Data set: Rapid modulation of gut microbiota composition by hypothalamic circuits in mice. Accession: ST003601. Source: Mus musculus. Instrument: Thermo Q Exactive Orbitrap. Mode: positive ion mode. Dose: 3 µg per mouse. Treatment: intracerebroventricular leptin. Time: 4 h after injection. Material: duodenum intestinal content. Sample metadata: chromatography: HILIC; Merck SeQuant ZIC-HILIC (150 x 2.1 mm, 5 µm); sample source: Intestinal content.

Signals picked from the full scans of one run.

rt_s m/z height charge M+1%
1196 168.1230 1.5e5 - -
1196 165.9254 9.7e4 - -
1196 250.9028 3.5e4 - -
1199 104.0706 1.0e6 - -
1199 118.0663 1.0e5 - -
1199 217.1045 3.3e4 - -
1203 188.1757 8.9e5 1 9
1203 148.9934 3.8e5 - -
1203 114.0625 2.7e5 - -
1203 156.0655 4.5e4 - -
1203 132.1069 4.2e4 - -
1203 156.1018 3.5e4 - -
1203 250.9723 3.3e4 - -
1206 213.1232 4.2e4 - -
1206 162.0583 3.4e4 - -
1209 150.0583 1.3e6 - -
1222 159.1492 1.8e5 - -
1222 181.9882 1.1e5 - -
1225 171.0056 5.2e4 - -
1225 203.0087 4.5e4 - -
1225 255.9437 3.9e4 - -
1228 125.9859 2.5e5 - -
1228 193.9737 2.4e5 - -
1228 184.0029 2.2e5 - -
1228 102.0339 1.8e5 - -
1228 122.5471 1.2e5 - -
1228 186.0073 9.0e4 - -
1228 139.0178 8.5e4 - -
1228 140.0015 6.2e4 - -
1228 313.9605 4.7e4 - -
1228 183.9448 3.9e4 - -
1232 181.0284 5.9e5 1 7
1232 227.0337 1.2e5 - -
1232 129.1385 5.4e4 - -
1232 296.9703 5.3e4 - -
1232 200.0230 3.8e4 - -
1235 208.0393 3.7e5 1 10
1235 225.0294 3.6e5 - -
1235 213.0182 6.2e4 - -
1235 220.9344 5.8e4 - -
1235 142.0974 4.7e4 - -
1235 244.0351 4.4e4 - -
1238 251.9901 5.7e4 - -
1238 222.0548 4.3e4 - -
1241 312.9425 5.7e4 - -
1244 104.0706 7.0e5 - -
1244 79.9898 5.5e5 - -
1244 141.1134 4.9e5 - -
1244 186.0185 9.7e4 - -
1244 210.9637 9.3e4 - -
1244 268.9803 8.7e4 - -
1244 207.9893 5.9e4 - -
1244 611.5428 4.3e4 - -
1244 237.9245 3.7e4 - -
1248 83.0404 1.4e5 - -
1248 155.0926 5.9e4 - -
1248 238.0991 5.8e4 - -
1248 241.9614 4.7e4 - -
1248 222.9985 3.6e4 - -
1248 224.9713 3.4e4 - -
1251 141.1386 4.0e4 - -
1257 107.0604 3.3e4 - -
1264 79.9898 5.0e5 - -
1264 230.9149 3.2e4 - -
1267 158.0811 3.2e4 - -
1270 104.0706 1.1e6 - -
1270 141.1134 4.6e5 - -
1270 179.1178 3.5e4 - -
1277 61.0399 3.2e5 - -
1277 81.0423 1.0e5 - -
1277 114.0996 7.1e4 - -
1277 95.0572 3.2e4 - -
1280 130.1590 8.5e5 - -
1280 114.0629 2.1e5 - -
1280 96.0444 1.4e5 - -
1280 213.1232 4.5e4 - -
1280 97.0635 3.3e4 - -
1280 210.1236 3.2e4 - -
1293 124.1000 1.2e6 - -
1293 86.0964 1.0e6 - -
1293 122.0844 8.9e5 - -
1293 91.0583 4.2e5 1 11
1293 150.0760 3.1e5 - -
1293 94.0621 2.3e5 - -
1293 162.0760 1.6e5 - -
1293 133.0317 1.5e5 - -
1293 133.0991 1.3e5 - -
1293 138.1157 1.3e5 - -
1293 152.0541 8.9e4 - -
1293 114.0553 7.8e4 - -
1293 128.1432 3.9e4 - -
1293 172.0967 3.4e4 - -
1293 140.1069 3.3e4 - -
1293 79.0430 3.3e4 - -
1296 104.0706 9.8e5 - -
1299 115.0695 1.5e6 - -
1299 141.1134 5.0e5 - -
1299 114.0338 9.2e4 - -
1299 121.0841 7.3e4 - -
1299 154.9901 6.0e4 - -
1299 426.3208 4.9e4 - -
1299 190.1074 4.7e4 - -
1299 192.0766 4.7e4 - -
1299 224.1278 3.5e4 - -
1299 227.1389 3.4e4 - -
1299 188.1281 3.3e4 - -
1299 103.0543 3.3e4 - -
1299 174.1124 3.3e4 - -
1302 638.5717 8.7e4 - -
1302 114.0566 7.6e4 - -
1302 132.0979 4.7e4 - -
1302 636.5543 4.6e4 - -
1302 85.0761 4.4e4 - -
1306 72.0809 1.2e6 - -
1306 79.9898 5.5e5 - -
1306 83.0579 3.2e5 - -
1312 150.0583 1.2e6 - -
1312 95.0240 3.8e4 - -
1331 83.0629 2.9e5 - -
1331 83.0807 1.1e5 - -
1331 81.0477 9.1e4 - -
1331 114.0988 7.8e4 - -
1334 82.0481 5.5e5 1 4
1334 81.0425 9.0e4 - -
1334 198.0042 3.3e4 - -
1334 658.5391 3.3e4 - -
1334 223.9616 3.3e4 - -
1341 174.1349 3.9e4 - -
1344 130.1590 8.5e5 - -
1344 79.9898 5.3e5 - -
1344 141.1134 5.2e5 - -
1344 267.9624 3.7e4 - -
1344 174.9533 3.2e4 - -
1344 124.0392 3.2e4 - -
1347 150.0583 1.5e6 - -
1347 94.0621 2.0e5 - -
1347 79.0430 3.8e4 - -
1347 138.1157 3.7e4 - -
1347 77.0426 3.2e4 - -
1357 83.0403 1.2e5 - -
1357 114.0338 7.9e4 - -
1360 79.9898 5.4e5 - -
1360 197.0008 3.7e5 - -
1360 151.0964 1.5e5 - -
1360 215.9798 4.2e4 - -
1367 81.0254 4.0e4 - -
1370 90.9766 1.3e5 - -
1370 610.5402 1.1e5 - -
1370 239.6421 4.9e4 - -
1370 132.1068 4.2e4 - -
1370 130.0974 4.2e4 - -
1370 155.9739 3.3e4 - -
1373 100.0393 3.8e4 - -
1383 114.0997 5.8e4 - -
1386 83.0811 1.2e5 - -
1386 83.0406 9.8e4 - -
1389 267.9624 3.3e4 - -
1392 83.0582 3.2e5 - -
1392 114.0337 7.0e4 - -
1392 250.9723 3.5e4 - -
1396 79.9898 5.3e5 - -
1396 83.0397 1.3e5 - -
1396 227.9255 4.2e4 - -
1396 121.0838 3.9e4 - -
1399 88.0757 8.3e5 - -
1399 286.6917 9.6e4 2 40
1402 142.9480 1.1e5 - -
1402 175.9542 7.4e4 - -
1405 96.9218 3.4e4 - -
1409 83.0578 3.3e5 - -
1412 104.0706 7.4e5 - -
1415 115.0695 1.3e6 - -
1415 130.1590 8.4e5 - -
1415 167.9224 4.1e4 - -
1428 130.1590 8.3e5 - -
1428 141.1134 4.9e5 - -
1428 226.0119 1.8e5 - -
1428 200.9965 9.3e4 - -
1428 254.6529 6.1e4 - -
1428 244.9975 3.9e4 - -
1428 131.5335 3.6e4 - -
1428 230.2113 3.5e4 - -
1431 88.0757 9.2e5 - -
1431 82.0481 5.5e5 - -
1431 184.9855 5.1e5 - -
1431 199.0011 2.4e5 - -
1431 186.9809 1.8e5 - -
1431 139.9878 1.8e5 - -
1431 181.0143 9.1e4 - -
1431 141.9833 7.4e4 - -
1431 211.9463 3.5e4 - -
1434 201.9756 1.6e5 - -
1434 203.9711 6.6e4 - -
1434 115.0726 3.5e4 - -
1434 292.2266 3.4e4 - -
1437 83.0405 1.3e5 - -
1437 215.9835 4.8e4 - -
1441 61.0287 3.2e5 - -
1441 243.0020 7.6e4 - -
1441 228.0073 7.6e4 - -
1441 388.3052 4.8e4 - -
1441 123.0996 4.2e4 - -
1441 213.1233 3.4e4 - -
1444 75.0998 1.1e5 - -
1444 172.1331 3.4e4 - -
1447 139.1190 1.7e6 - -
1447 122.0844 1.4e6 - -
1447 86.0964 7.6e5 - -
1447 72.0809 6.6e5 1 5
1447 79.9897 5.2e5 - -
1447 156.0720 5.2e5 - -
1447 124.1000 5.1e5 - -
1447 94.0620 4.0e5 - -
1447 125.0759 2.5e5 - -
1447 133.0317 1.9e5 - -
1447 131.0814 1.5e5 - -
1447 152.0541 1.3e5 - -
1447 91.0520 1.0e5 - -
1447 79.0430 1.0e5 - -
1447 92.0592 9.7e4 - -
1447 121.0688 9.4e4 - -
1447 117.0658 9.4e4 - -
1447 133.0978 9.0e4 - -
1447 180.0871 7.8e4 - -
1447 278.6941 3.6e4 - -
1450 348.3104 5.8e4 - -
1463 83.0398 1.4e5 - -
1463 114.0332 7.1e4 - -
1463 195.9934 4.6e4 - -
1466 142.9385 3.6e4 - -
1466 95.0634 3.3e4 - -
1469 150.0583 1.5e6 - -
1469 144.9821 1.3e6 - -
1469 88.0757 8.4e5 - -
1469 104.1069 7.6e5 - -
1469 94.0620 1.5e5 - -
1469 83.0811 1.3e5 - -
1469 77.0426 4.5e4 - -
1473 115.0695 1.3e6 - -
1473 74.0601 8.4e5 - -
1473 141.1134 4.6e5 - -
1473 83.0578 3.7e5 - -
1473 114.0623 1.9e5 - -
1473 114.0626 1.9e5 - -
1473 110.0600 1.2e5 - -
1473 116.1070 8.4e4 - -
1473 135.0028 6.8e4 - -
1476 130.1590 8.0e5 - -
1479 124.1001 3.9e5 - -
1479 138.1157 5.4e4 - -
1485 150.0583 9.2e5 - -
1489 121.0648 1.8e5 - -
1489 118.0661 1.0e5 - -
1489 114.0738 3.8e4 - -
1492 225.2072 1.1e5 - -
1492 110.0600 1.0e5 - -
1492 95.0572 4.0e4 - -
1495 79.9898 5.0e5 - -
1495 83.0804 1.4e5 - -
1495 226.9360 4.9e4 - -
1501 144.9821 1.5e6 - -
1501 209.9459 1.3e5 - -
1501 95.0633 4.2e4 - -
1505 83.0581 3.2e5 - -
1505 83.0405 1.4e5 - -
1505 114.0342 6.7e4 - -
1508 61.0399 3.2e5 - -
1508 83.0579 3.2e5 - -
1511 74.0965 1.6e6 - -
1514 180.9897 7.9e4 - -
1518 115.0695 1.1e6 - -
1518 166.0805 4.4e4 - -
1518 218.9810 4.3e4 - -
1521 107.9668 1.3e6 - -
1521 141.9582 7.2e4 - -
1521 155.9738 3.7e4 - -
1524 83.0806 1.5e5 - -
1524 376.3413 3.9e4 - -
1527 257.9336 3.7e4 - -
1527 123.0996 3.4e4 - -
1534 83.0397 1.5e5 - -
1537 96.0574 5.1e4 - -
1537 267.9625 3.8e4 - -
1537 131.1291 3.7e4 - -
1540 132.1069 3.2e4 - -
1543 104.0706 1.4e6 - -
1543 199.9171 4.0e4 - -
1546 79.9897 4.8e5 - -
1546 84.0574 4.8e5 - -
1550 107.9668 1.3e6 - -
1550 108.0682 3.5e5 - -
1550 67.0418 3.2e5 - -
1550 114.0344 4.0e4 - -
1553 76.0393 1.2e6 - -
1562 79.9898 4.3e5 - -
1562 231.1701 3.3e4 - -
1569 90.0942 4.1e4 - -
1572 107.9668 1.5e6 - -
1572 182.9851 1.2e6 - -
1572 115.0695 1.0e6 - -
1572 88.0757 5.6e5 - -
1572 108.0682 4.9e5 - -
1572 94.0525 4.3e5 - -
1572 201.9909 8.8e4 - -
1575 148.9934 6.7e5 - -
1575 224.0115 1.4e5 - -
1575 156.1019 3.5e4 - -
1578 240.9435 5.1e4 - -
1585 94.0525 4.4e5 - -
1585 83.0581 4.1e5 - -
1585 114.0626 1.5e5 - -
1585 223.9882 1.2e5 - -
1585 250.9027 7.2e4 - -
1585 223.8838 3.6e4 - -
1585 134.9664 3.2e4 - -
1588 293.8956 5.6e4 - -
1595 88.0757 5.1e5 - -
1595 277.9216 8.6e4 - -
1598 130.1590 6.7e5 - -
1598 60.0811 3.1e5 - -
1598 76.0758 1.5e5 - -
1598 266.8766 4.0e4 - -
1601 79.9898 4.4e5 - -
1601 138.9953 6.8e4 - -
1601 114.0995 4.8e4 - -
1601 224.8921 3.7e4 - -
1610 61.0399 3.5e5 - -
1610 114.0622 1.4e5 - -
1614 83.0577 4.5e5 - -
1614 192.9444 3.8e5 - -
1614 208.9183 1.7e5 - -
1614 241.0016 1.4e5 - -
1614 211.9519 4.1e4 - -
1617 83.0581 4.7e5 - -
1617 83.0806 1.8e5 - -
1617 91.0883 3.5e4 - -
1620 96.0637 4.2e5 - -
1620 82.0527 7.4e4 - -
1623 72.0808 4.7e5 - -
1623 215.9794 7.2e4 - -
1623 232.9885 4.1e4 - -
1623 191.9621 3.4e4 - -
1626 107.9668 1.8e6 - -
1626 74.0964 1.1e6 - -
1626 130.1590 7.1e5 - -
1626 108.0682 5.1e5 - -
1626 67.0418 4.0e5 - -
1626 199.9752 2.3e5 - -
1626 165.9254 1.8e5 - -
1626 81.0643 6.0e4 - -
1626 189.8882 5.5e4 - -
1626 142.9386 3.3e4 - -
1630 116.0705 1.7e6 - -
1630 79.9898 4.2e5 - -
1630 60.0811 3.4e5 - -
1633 249.8438 4.3e4 - -
1639 95.0635 5.7e4 - -
1643 74.0965 9.6e5 - -
1643 76.0394 7.0e5 - -
1643 74.0601 5.8e5 - -
1643 213.9828 2.4e5 - -
1643 229.1544 5.8e4 - -
1643 167.9224 5.5e4 - -
1643 136.0427 4.0e4 - -
1643 125.9388 3.5e4 - -
1646 84.0574 5.4e5 - -
1646 83.0580 4.7e5 - -
1655 104.0706 1.5e6 - -
1659 191.8853 3.3e4 - -
1662 64.0161 1.7e6 - -
1662 107.9668 1.6e6 - -
1662 60.0811 3.4e5 - -
1662 232.9115 1.1e5 - -
1662 82.0527 7.0e4 - -
1662 247.8469 4.8e4 - -
1662 186.0873 4.3e4 - -
1662 210.1236 3.9e4 - -
1662 137.1073 3.6e4 - -
1665 116.0706 1.8e6 - -
1665 108.0682 6.0e5 - -
1665 60.0447 4.9e5 - -
1665 96.0637 4.7e5 - -
1665 230.9148 1.5e5 - -
1665 114.0997 3.7e4 - -
1668 104.0706 8.8e5 - -
1668 76.0394 6.0e5 - -
1668 72.0809 5.0e5 - -
1668 61.0399 4.1e5 - -
1668 84.0443 8.0e4 - -
1668 90.0942 3.8e4 - -
1668 330.2787 3.7e4 - -
1678 102.0913 5.8e5 - -
1681 83.0579 6.8e5 - -
1681 82.0526 7.1e4 - -
1681 217.1546 3.4e4 - -
1684 116.0706 1.7e6 - -
1687 107.9668 1.2e6 - -
1687 72.0809 6.2e5 - -
1687 83.0803 2.5e5 - -
1687 95.0635 6.1e4 - -
